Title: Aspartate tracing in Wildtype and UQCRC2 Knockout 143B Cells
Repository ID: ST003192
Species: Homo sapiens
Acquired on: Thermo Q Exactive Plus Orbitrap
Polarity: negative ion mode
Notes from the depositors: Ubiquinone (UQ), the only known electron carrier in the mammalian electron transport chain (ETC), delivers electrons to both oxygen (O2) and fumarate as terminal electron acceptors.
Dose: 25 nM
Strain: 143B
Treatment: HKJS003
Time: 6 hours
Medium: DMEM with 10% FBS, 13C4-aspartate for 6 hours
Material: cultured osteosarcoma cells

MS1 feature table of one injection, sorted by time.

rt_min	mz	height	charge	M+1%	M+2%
0.13	108.020	5.2e4	-	-	-
0.18	157.134	2.5e4	-	-	-
0.18	149.023	2.3e4	-	-	-
0.21	157.115	8.8e4	-	-	-
0.21	144.073	3.8e4	-	-	-
0.21	134.035	3.2e4	-	-	-
0.21	152.107	2.7e4	-	-	-
0.23	207.138	3.5e4	-	-	-
0.23	150.055	3.2e4	-	-	-
0.23	154.094	2.5e4	-	-	-
0.23	209.117	2.5e4	-	-	-
0.23	91.039	2.5e4	-	-	-
0.25	108.020	5.2e4	-	-	-
0.25	177.091	2.8e4	-	-	-
0.25	198.953	2.7e4	-	-	-
0.25	152.034	2.5e4	-	-	-
0.30	157.117	5.9e4	-	-	-
0.30	150.091	2.5e4	-	-	-
0.33	201.149	3.1e4	-	-	-
0.35	198.113	3.1e4	-	-	-
0.35	169.133	2.4e4	-	-	-
0.35	126.029	2.4e4	-	-	-
0.35	125.898	2.4e4	-	-	-
0.38	93.030	4.8e4	-	-	-
0.38	93.036	3.9e4	-	-	-
0.40	115.039	2.4e5	-	-	-
0.40	107.035	2.1e5	-	-	-
0.40	82.040	3.8e4	-	-	-
0.40	163.075	2.9e4	-	-	-
0.42	108.020	4.0e4	-	-	-
0.42	165.054	3.3e4	-	-	-
0.42	187.061	2.4e4	-	-	-
0.45	90.008	2.1e5	-	-	-
0.45	105.988	4.0e4	-	-	-
0.45	125.899	3.2e4	-	-	-
0.47	121.039	2.3e5	-	-	-
0.47	107.049	1.4e5	-	-	-
0.47	93.000	2.4e4	-	-	-
0.50	91.021	2.5e5	-	-	-
0.50	157.128	8.1e4	-	-	-
